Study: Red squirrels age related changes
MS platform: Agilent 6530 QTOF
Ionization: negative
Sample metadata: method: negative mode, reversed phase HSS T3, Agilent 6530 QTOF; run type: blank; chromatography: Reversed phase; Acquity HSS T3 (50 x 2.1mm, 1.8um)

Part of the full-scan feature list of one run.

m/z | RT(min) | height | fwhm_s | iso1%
354.850 | 0.57 | 5.1e3 | 3 | -
172.941 | 0.57 | 3.5e3 | 2 | -
373.003 | 0.57 | 2.9e3 | 3 | -
329.036 | 0.57 | 2.9e3 | 5 | -
118.931 | 0.57 | 2.2e3 | 3 | -
393.005 | 0.58 | 6.8e3 | 3 | -
199.069 | 0.58 | 6.3e3 | 3 | -
131.082 | 0.58 | 3.3e3 | 2 | -
222.049 | 0.59 | 5.8e3 | 3 | -
172.021 | 0.60 | 2.1e3 | 2 | -
622.803 | 0.60 | 1.8e3 | 2 | -
304.832 | 0.61 | 3.4e3 | 2 | -
354.760 | 0.61 | 1.7e3 | 2 | -
422.746 | 0.61 | 1.3e3 | 2 | -
546.694 | 0.61 | 1.3e3 | 2 | -
856.639 | 0.62 | 2.3e3 | 4 | -
780.701 | 0.62 | 2.1e3 | 4 | -
824.677 | 0.62 | 2.0e3 | 3 | -
838.656 | 0.62 | 3.3e3 | 4 | -
840.651 | 0.62 | 3.1e3 | 3 | -
680.744 | 0.62 | 2.2e3 | 5 | -
854.632 | 0.62 | 2.1e3 | 4 | -
720.731 | 0.62 | 2.0e3 | 4 | -
858.621 | 0.62 | 2.0e3 | 3 | -
708.757 | 0.62 | 1.9e3 | 4 | -
764.712 | 0.62 | 1.6e3 | 4 | -
898.612 | 0.62 | 1.4e3 | 3 | -
860.607 | 0.62 | 1.3e3 | 2 | -
836.656 | 0.62 | 1.3e3 | 4 | -
154.882 | 0.64 | 4.5e3 | 3 | -
794.993 | 0.64 | 1.4e3 | 3 | -
715.061 | 0.66 | 4.6e3 | 2 | -
753.018 | 0.66 | 3.5e3 | 2 | -
711.030 | 0.66 | 1.6e3 | 4 | -
687.074 | 0.67 | 6.8e3 | 2 | -
703.044 | 0.67 | 2.0e3 | 2 | -
840.120 | 0.67 | 1.5e3 | 4 | -
570.160 | 0.67 | 1.5e3 | 2 | -
791.047 | 0.67 | 1.3e3 | 3 | -
862.104 | 0.67 | 1.2e3 | 4 | -
672.100 | 0.67 | 3.9e3 | 2 | -
197.022 | 0.67 | 2.6e3 | 5 | -
162.977 | 0.67 | 1.8e3 | 3 | -
834.115 | 0.67 | 1.3e3 | 3 | -
855.089 | 0.68 | 2.6e3 | 3 | -
980.168 | 0.68 | 2.5e3 | 5 | -
797.158 | 0.68 | 1.5e3 | 4 | -
818.139 | 0.69 | 2.4e3 | 3 | -
985.170 | 0.70 | 5.7e3 | 4 | 42
709.029 | 0.70 | 4.6e3 | 2 | -
979.165 | 0.71 | 7.7e3 | 5 | -
629.109 | 0.71 | 4.5e3 | 3 | -
747.073 | 0.71 | 3.1e3 | 5 | -
667.055 | 0.71 | 2.8e3 | 3 | -
995.131 | 0.71 | 2.2e3 | 13 | -
571.006 | 0.71 | 1.4e3 | 2 | -
841.135 | 0.72 | 7.0e3 | 3 | 30
549.023 | 0.72 | 4.5e3 | 2 | -
863.117 | 0.72 | 2.6e3 | 3 | -
857.110 | 0.72 | 2.6e3 | 2 | -
564.998 | 0.72 | 2.1e3 | 2 | -
879.093 | 0.72 | 1.4e3 | 3 | -
819.153 | 0.72 | 7.5e3 | 2 | 32
982.990 | 0.72 | 2.1e3 | 20 | -
726.095 | 0.73 | 2.7e3 | 3 | -
973.148 | 0.75 | 6.3e3 | 10 | 38
951.166 | 0.75 | 5.6e3 | 8 | 44
959.175 | 0.75 | 5.4e3 | 9 | -
981.149 | 0.76 | 2.6e3 | 10 | -
988.116 | 0.76 | 1.6e3 | 13 | -
405.028 | 0.77 | 6.1e3 | 4 | -
273.074 | 0.77 | 3.3e3 | 5 | -
913.209 | 0.77 | 2.8e3 | 8 | 38
112.938 | 0.77 | 2.8e3 | 5 | -
379.071 | 0.77 | 2.7e3 | 3 | -
638.113 | 0.77 | 2.5e3 | 3 | -
703.128 | 0.77 | 2.1e3 | 5 | -
247.094 | 0.77 | 2.0e3 | 5 | 19
233.033 | 0.77 | 2.0e3 | 5 | -
606.458 | 0.77 | 1.6e3 | 5 | -
950.158 | 0.77 | 3.6e3 | 8 | -
961.160 | 0.77 | 2.1e3 | 7 | 44
960.176 | 0.77 | 1.9e3 | 11 | -
645.093 | 0.78 | 6.1e3 | 5 | -
972.139 | 0.78 | 4.8e3 | 11 | -
726.110 | 0.78 | 2.5e3 | 5 | -
983.125 | 0.78 | 2.3e3 | 10 | -
985.149 | 0.78 | 2.0e3 | 5 | -
148.043 | 0.78 | 1.7e3 | 4 | -
670.054 | 0.78 | 1.5e3 | 5 | -
989.120 | 0.78 | 1.4e3 | 11 | -
727.103 | 0.78 | 1.3e3 | 5 | -
352.999 | 0.79 | 3.8e3 | 5 | 18
254.983 | 0.79 | 3.5e3 | 5 | -
647.085 | 0.79 | 3.4e3 | 5 | 41
346.003 | 0.79 | 1.6e3 | 5 | -
667.074 | 0.79 | 1.6e3 | 5 | -
673.053 | 0.79 | 1.4e3 | 5 | -
427.010 | 0.80 | 2.0e3 | 5 | -
975.148 | 0.80 | 1.6e3 | 6 | -
